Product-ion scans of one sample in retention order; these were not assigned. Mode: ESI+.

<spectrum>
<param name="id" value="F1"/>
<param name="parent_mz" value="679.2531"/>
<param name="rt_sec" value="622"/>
<Mz>365.138 337.105 366.138 338.113</Mz>
<int>100 54 17 11</int>
</spectrum>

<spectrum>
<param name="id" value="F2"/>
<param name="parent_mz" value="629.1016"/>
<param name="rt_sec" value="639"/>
<Mz>629.099 563.381 174.071 438.288 447.290 621.422 389.255 496.333 409.272 505.336 506.341 350.218 117.091 539.268 583.404 331.223 380.259 390.250</Mz>
<int>100 10 9 8 8 8 7 7 6 6 4 4 4 4 4 3 3 3</int>
</spectrum>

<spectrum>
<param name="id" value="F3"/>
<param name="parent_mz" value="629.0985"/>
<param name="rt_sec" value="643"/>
<Mz>629.098 505.337 447.293 389.254 621.422 563.381 174.072 496.333 438.293 409.268 380.250 203.093 117.090 249.063 115.076 175.072 438.792 261.137</Mz>
<int>100 8 8 8 6 6 5 5 4 4 4 4 4 4 3 3 3 3</int>
</spectrum>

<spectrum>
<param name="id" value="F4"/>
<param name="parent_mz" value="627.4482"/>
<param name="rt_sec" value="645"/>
<Mz>624.037 505.342 625.039 117.091 621.421 467.312 447.296 389.255 563.378 542.019 174.072 261.133 438.286 175.132 313.203 232.112 564.380 487.322</Mz>
<int>100 18 17 17 16 15 14 14 13 11 10 9 9 9 9 8 8 8</int>
</spectrum>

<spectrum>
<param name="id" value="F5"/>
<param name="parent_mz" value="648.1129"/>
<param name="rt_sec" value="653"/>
<Mz>648.113 337.106 447.293 389.251 380.247 438.293 563.378 409.269 621.416 554.378 175.133 505.340 99.082 117.093 496.328 155.078 157.106 232.114</Mz>
<int>100 47 10 8 8 8 7 7 6 6 6 6 6 5 5 5 4 4</int>
</spectrum>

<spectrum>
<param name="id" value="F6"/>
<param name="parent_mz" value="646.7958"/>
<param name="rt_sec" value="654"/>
<Mz>337.105 621.426 447.298 505.340 467.316 389.252 496.332 117.092 563.376 409.269 232.113 438.288 157.123 525.354 487.321 157.104 622.426 467.814</Mz>
<int>100 39 36 30 25 23 21 19 17 16 16 15 14 14 13 12 12 11</int>
</spectrum>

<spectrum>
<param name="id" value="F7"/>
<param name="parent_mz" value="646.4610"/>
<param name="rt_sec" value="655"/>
<Mz>337.106 389.253 438.292 409.272 447.291 621.417 563.378 467.315 496.328 117.091 505.339 175.133 157.106 186.124 174.076 622.432 380.251 351.224</Mz>
<int>100 66 66 56 54 54 49 47 42 40 39 37 36 32 27 26 23 22</int>
</spectrum>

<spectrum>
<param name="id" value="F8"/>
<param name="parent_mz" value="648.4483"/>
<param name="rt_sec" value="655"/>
<Mz>648.445 337.107 389.252 621.423 447.296 505.341 467.315 563.382 380.247 338.112 409.268 438.291 467.809 351.225 175.132 117.090 215.145 249.063</Mz>
<int>100 40 9 8 7 7 6 6 5 5 5 5 4 4 4 3 3 3</int>
</spectrum>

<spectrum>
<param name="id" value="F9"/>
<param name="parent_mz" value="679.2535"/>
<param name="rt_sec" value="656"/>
<Mz>365.137 337.106 366.138 338.109 365.076 341.315</Mz>
<int>100 59 30 15 3 3</int>
</spectrum>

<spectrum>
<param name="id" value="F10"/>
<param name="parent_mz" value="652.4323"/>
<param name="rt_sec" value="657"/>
<Mz>337.106 648.784 649.115 649.449 338.111 649.788 307.106 203.095 648.442 563.379 232.114 99.081 239.094 365.149 597.319 621.418 175.070 251.060</Mz>
<int>100 49 46 24 18 9 9 8 8 7 7 6 6 5 5 5 5 5</int>
</spectrum>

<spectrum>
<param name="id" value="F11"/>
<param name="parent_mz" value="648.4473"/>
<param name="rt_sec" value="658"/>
<Mz>648.445 337.106 389.253 621.419 447.294 505.334 563.378 438.291 467.310 409.269 338.108 496.835 117.091 380.249 448.303 371.246 525.349 175.133</Mz>
<int>100 28 10 8 8 7 7 6 6 6 5 5 4 4 4 4 4 4</int>
</spectrum>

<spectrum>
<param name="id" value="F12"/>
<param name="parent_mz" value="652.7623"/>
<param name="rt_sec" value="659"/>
<Mz>337.105 649.452 649.114 338.110 174.075 447.291 621.423 249.063 648.780 203.094 539.273 649.782 365.146 175.069 505.340 251.056 597.324 483.230</Mz>
<int>100 25 17 17 8 8 7 6 6 6 6 6 6 5 5 5 5 4</int>
</spectrum>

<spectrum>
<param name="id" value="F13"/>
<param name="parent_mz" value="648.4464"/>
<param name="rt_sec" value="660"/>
<Mz>648.447 337.105 447.296 621.422 505.333 389.251 409.274 467.313 380.247 438.293 203.094 563.377 174.075 496.330 338.109 313.199 481.231 351.228</Mz>
<int>100 23 9 8 7 6 6 6 6 5 4 4 4 3 3 3 3 3</int>
</spectrum>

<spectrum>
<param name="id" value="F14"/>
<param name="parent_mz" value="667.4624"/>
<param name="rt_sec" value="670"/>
<Mz>667.459 447.298 389.257 117.093 505.338 467.312 563.378 438.295 621.428 409.268 380.244 239.096 186.124 438.788 467.810 232.118 409.768 149.046</Mz>
<int>100 9 8 8 8 8 7 7 6 6 5 5 5 5 4 4 4 4</int>
</spectrum>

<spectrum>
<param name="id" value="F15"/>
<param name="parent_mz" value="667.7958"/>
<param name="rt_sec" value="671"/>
<Mz>667.794 447.294 389.254 467.311 563.383 117.092 505.335 438.289 621.420 239.095 525.348 157.105 409.772 496.336 380.246 232.112 409.265 313.200</Mz>
<int>100 9 7 6 6 5 5 4 4 4 4 4 3 3 3 3 3 3</int>
</spectrum>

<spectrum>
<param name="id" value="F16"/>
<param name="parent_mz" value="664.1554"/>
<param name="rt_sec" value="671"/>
<Mz>505.338 447.294 389.252 438.290 467.314 409.271 621.422 563.382 175.135 496.336 117.091 496.838 351.225 467.817 186.123 409.769 525.352 371.242</Mz>
<int>100 94 85 85 80 77 76 72 65 64 56 52 51 49 44 39 39 38</int>
</spectrum>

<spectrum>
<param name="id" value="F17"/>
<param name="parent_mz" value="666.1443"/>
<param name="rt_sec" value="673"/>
<Mz>447.295 505.339 389.255 563.380 438.290 467.309 117.092 409.271 496.329 313.202 186.126 351.230 409.770 621.417 175.132 380.250 157.107 273.190</Mz>
<int>100 77 67 59 57 55 47 45 44 43 42 41 41 40 39 36 31 31</int>
</spectrum>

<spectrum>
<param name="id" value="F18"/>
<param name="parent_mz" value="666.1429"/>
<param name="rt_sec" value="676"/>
<Mz>389.251 447.294 563.377 496.331 438.292 409.270 621.422 117.091 175.135 505.339 525.355 467.311 313.200 467.813 157.121 496.833 380.245 506.342</Mz>
<int>100 93 83 78 77 76 76 66 65 65 56 50 45 38 36 32 30 30</int>
</spectrum>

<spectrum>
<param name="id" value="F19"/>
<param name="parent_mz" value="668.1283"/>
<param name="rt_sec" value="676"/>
<Mz>668.128 467.309 447.295 438.291 505.337 380.246 496.328 621.414 563.381 409.771 175.134 409.267 389.251 117.092 525.354 239.096 342.221 351.226</Mz>
<int>100 11 10 10 9 8 7 7 7 6 6 6 5 5 5 4 4 4</int>
</spectrum>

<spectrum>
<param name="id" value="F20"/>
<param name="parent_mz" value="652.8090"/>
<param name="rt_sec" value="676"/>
<Mz>337.107 338.108 108.088 137.109 233.180 291.218 167.055 166.126 175.134 339.105 239.093 115.077 87.047 447.296 117.086 157.120 337.050 389.245</Mz>
<int>100 26 12 9 7 7 6 6 5 4 4 4 4 4 4 4 4 4</int>
</spectrum>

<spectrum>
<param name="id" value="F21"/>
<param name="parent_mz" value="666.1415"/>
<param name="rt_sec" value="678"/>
<Mz>621.422 447.295 438.292 175.135 117.091 389.257 563.382 495.266 467.815 505.339 551.328 467.306 380.248 409.267 607.396 186.124 331.211 564.377</Mz>
<int>100 95 87 83 82 81 77 76 71 70 65 59 54 53 51 43 41 40</int>
</spectrum>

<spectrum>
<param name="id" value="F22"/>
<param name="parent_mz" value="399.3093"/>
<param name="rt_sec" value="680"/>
<Mz>399.311 352.681 115.964 117.958 116.973 353.179 133.973 264.099 147.118 166.983 248.070 353.685 397.289 176.987</Mz>
<int>100 16 11 10 7 7 6 5 4 4 4 4 4 4</int>
</spectrum>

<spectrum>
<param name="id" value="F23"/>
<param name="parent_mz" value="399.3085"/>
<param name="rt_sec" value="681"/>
<Mz>399.310 352.684 133.975 117.962 324.653 115.966 191.146 353.185 135.972 166.985 116.970 248.074 353.678</Mz>
<int>100 11 7 6 5 5 4 4 4 3 3 3 3</int>
</spectrum>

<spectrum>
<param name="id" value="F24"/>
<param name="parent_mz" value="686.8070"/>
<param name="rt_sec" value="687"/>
<Mz>686.808 447.290 409.265 679.467 389.252 438.287 563.381 505.337 117.090 621.424 525.352 380.251 467.312 554.380 157.122 186.128 496.334 564.384</Mz>
<int>100 15 11 11 10 9 7 7 7 7 6 6 6 6 5 5 5 5</int>
</spectrum>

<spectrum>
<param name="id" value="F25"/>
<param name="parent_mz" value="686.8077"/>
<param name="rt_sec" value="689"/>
<Mz>686.807 409.269 438.291 505.337 563.379 621.419 117.091 447.296 467.309 679.464 389.252 680.473 409.771 313.198 380.249 496.330 175.134 554.382</Mz>
<int>100 9 9 9 8 8 8 8 8 7 7 6 4 4 4 4 4 3</int>
</spectrum>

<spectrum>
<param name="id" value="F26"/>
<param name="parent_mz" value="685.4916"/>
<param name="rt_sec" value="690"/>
<Mz>679.460 621.419 505.335 496.333 186.124 563.377 389.253 467.313 117.091 351.226 447.295 409.270 409.771 380.246 175.135 438.289 233.176 351.731</Mz>
<int>100 95 94 90 87 87 82 80 69 68 68 64 59 58 57 44 43 42</int>
</spectrum>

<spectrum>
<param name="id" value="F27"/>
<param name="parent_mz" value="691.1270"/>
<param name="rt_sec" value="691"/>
<Mz>687.475 687.811 688.143 687.138 688.467 679.473 691.118 423.189 209.029</Mz>
<int>100 88 42 15 11 6 6 5 5</int>
</spectrum>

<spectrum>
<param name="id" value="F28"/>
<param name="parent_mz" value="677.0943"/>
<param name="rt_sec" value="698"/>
<Mz>264.270 265.272 365.136 282.282 337.106 630.621 252.270 677.096 448.306 409.270 366.140 467.313 389.251 117.092 656.530 283.283 621.423 253.271</Mz>
<int>100 23 20 12 12 12 11 8 7 5 5 5 4 4 4 4 3 3</int>
</spectrum>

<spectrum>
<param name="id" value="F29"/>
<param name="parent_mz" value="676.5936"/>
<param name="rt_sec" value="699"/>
<Mz>264.269 365.138 265.273 282.280 337.106 630.622 676.594 252.268 505.335 466.316 448.311 612.620 467.326 366.139 496.330 175.133 438.295 631.619</Mz>
<int>100 31 24 20 17 12 11 8 7 6 6 5 5 4 4 4 4 3</int>
</spectrum>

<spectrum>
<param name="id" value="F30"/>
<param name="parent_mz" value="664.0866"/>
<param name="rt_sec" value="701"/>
<Mz>264.269 265.272 282.279 252.270 664.087 604.607 630.624 184.030 283.284 266.271 340.361 236.235 135.117 212.059 250.253 202.034 228.053 605.617</Mz>
<int>100 27 20 15 11 9 8 5 5 5 4 4 4 4 4 4 3 3</int>
</spectrum>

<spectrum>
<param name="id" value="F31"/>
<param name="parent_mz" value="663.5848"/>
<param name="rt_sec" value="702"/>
<Mz>264.269 265.272 663.586 282.281 252.270 216.052 466.327 212.058 202.037 228.055 630.628 448.300 214.040 656.532 422.297 604.602 236.235 184.027</Mz>
<int>100 25 16 15 12 7 6 5 5 4 4 4 4 4 4 4 4 3</int>
</spectrum>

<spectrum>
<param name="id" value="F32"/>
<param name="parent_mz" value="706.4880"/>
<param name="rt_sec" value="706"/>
<Mz>706.490 365.137 117.091 447.296 366.141 186.125 409.264 467.311 505.336 380.244 215.143 389.258 622.421 525.355 496.341 680.472 157.104 621.427</Mz>
<int>100 42 10 7 7 7 6 6 5 4 4 4 4 4 4 4 4 4</int>
</spectrum>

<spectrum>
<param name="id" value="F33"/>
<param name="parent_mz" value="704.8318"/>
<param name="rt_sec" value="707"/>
<Mz>365.139 409.266 505.337 447.300 366.138 496.334 157.103 389.244 621.415 264.269 331.210 380.256 467.311 467.809 313.201 563.376 525.345 175.134</Mz>
<int>100 40 40 40 28 27 27 25 22 21 21 21 20 20 18 18 17 17</int>
</spectrum>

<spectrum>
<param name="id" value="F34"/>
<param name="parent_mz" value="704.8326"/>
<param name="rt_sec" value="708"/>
<Mz>365.136 438.291 409.269 496.328 389.256 679.466 447.295 117.092 313.199 467.309 505.336 366.146 186.124 438.794 409.770 496.837 563.373 554.374</Mz>
<int>100 38 31 30 27 27 26 25 25 22 20 19 19 17 16 16 15 15</int>
</spectrum>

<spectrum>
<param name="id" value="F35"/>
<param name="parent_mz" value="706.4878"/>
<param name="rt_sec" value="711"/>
<Mz>706.488 365.137 438.288 496.332 505.334 409.268 467.310 447.298 563.379 679.464 680.466 366.141 117.092 380.242 233.174 409.770 525.352 389.253</Mz>
<int>100 20 9 7 6 5 5 4 4 4 4 4 4 4 3 3 3 3</int>
</spectrum>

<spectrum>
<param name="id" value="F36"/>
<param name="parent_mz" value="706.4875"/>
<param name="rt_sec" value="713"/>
<Mz>706.488 365.137 438.288 621.414 409.270 679.461 467.313 505.335 447.292 496.836 380.242 554.376 366.140 563.380 389.252 496.334 313.198 175.133</Mz>
<int>100 13 6 5 5 4 4 4 4 4 3 3 3 3 3 3 3 2</int>
</spectrum>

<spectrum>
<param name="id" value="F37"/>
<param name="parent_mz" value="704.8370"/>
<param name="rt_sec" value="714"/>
<Mz>365.137 438.290 447.291 389.254 496.332 409.268 117.090 380.249 467.815 679.463 563.381 496.832 467.308 505.334 621.417 366.143 409.768 186.123</Mz>
<int>100 47 29 26 26 25 25 25 22 22 21 21 18 17 17 16 16 16</int>
</spectrum>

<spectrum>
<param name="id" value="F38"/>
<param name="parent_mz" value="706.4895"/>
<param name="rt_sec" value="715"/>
<Mz>706.487 365.139 438.289 496.330 447.295 679.461 467.313 621.427 563.377 380.247 389.252 525.352 366.139 117.090 409.266 525.853 351.225 438.793</Mz>
<int>100 18 6 6 6 6 6 5 5 4 4 4 3 3 3 3 3 3</int>
</spectrum>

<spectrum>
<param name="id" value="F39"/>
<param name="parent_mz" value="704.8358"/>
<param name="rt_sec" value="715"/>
<Mz>365.137 117.091 467.313 447.292 438.293 496.333 563.369 389.251 505.334 679.459 621.415 175.132 409.267 467.813 525.352 157.104 351.228 525.858</Mz>
<int>100 60 57 51 43 42 38 35 34 33 32 30 30 28 26 23 23 21</int>
</spectrum>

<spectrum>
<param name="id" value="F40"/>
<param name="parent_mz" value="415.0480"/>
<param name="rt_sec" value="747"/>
<Mz>149.060 105.035 283.025 212.986 239.000 150.985 230.997 195.009 257.010 150.063 168.995 284.031</Mz>
<int>100 30 27 17 16 10 8 8 6 5 4 3</int>
</spectrum>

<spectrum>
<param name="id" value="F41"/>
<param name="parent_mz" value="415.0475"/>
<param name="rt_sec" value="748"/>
<Mz>149.060 105.034 283.025 212.984 239.001 150.986 150.063 265.020 195.014 168.997 194.972 220.989 220.908 230.992 213.984 149.025</Mz>
<int>100 38 33 21 18 12 10 10 9 7 6 6 4 4 4 3</int>
</spectrum>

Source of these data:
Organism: Homo sapiens
Acquired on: maXis
Preparation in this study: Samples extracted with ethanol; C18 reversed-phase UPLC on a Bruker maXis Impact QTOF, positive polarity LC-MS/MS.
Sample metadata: material: feces; method: C18 RP-UPLC maXis Impact positive mode; clinical group: healthy late preterm infant
